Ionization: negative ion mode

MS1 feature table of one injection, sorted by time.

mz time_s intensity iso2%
137.008 814 2.7e1 -
293.185 814 2.3e1 -
486.290 815 2.1e1 -
406.274 815 2.7e1 -
127.873 816 1.1e1 -
697.496 816 1.2e1 -
311.163 816 1.1e1 -
314.739 816 1.1e1 -
182.864 817 2.0e1 -
901.678 818 3.8e1 -
902.668 818 2.5e1 -
102.946 818 1.4e1 -
737.413 819 1.4e1 -
159.867 819 1.3e1 -
160.841 820 3.5e1 -
325.181 820 2.4e1 -
180.866 820 2.0e1 -
127.870 820 1.2e1 -
195.810 821 2.9e1 -
112.986 821 1.2e1 -
321.212 821 1.7e1 -
164.836 821 1.3e1 -
405.269 822 9.2e1 -
125.877 822 1.7e1 -
580.333 822 1.5e1 -
174.830 823 6.4e1 -
485.286 823 5.5e1 -
100.931 823 4.2e1 -
180.863 823 2.5e1 -
669.496 823 1.3e1 -
184.859 824 1.2e1 -
697.505 825 1.1e1 -
451.323 825 2.1e1 -
160.842 826 2.7e1 -
737.410 826 1.5e1 -
901.668 827 5.3e1 -
697.505 828 1.1e1 -
485.285 828 5.8e1 -
197.810 828 3.4e1 -
137.011 828 2.3e1 -
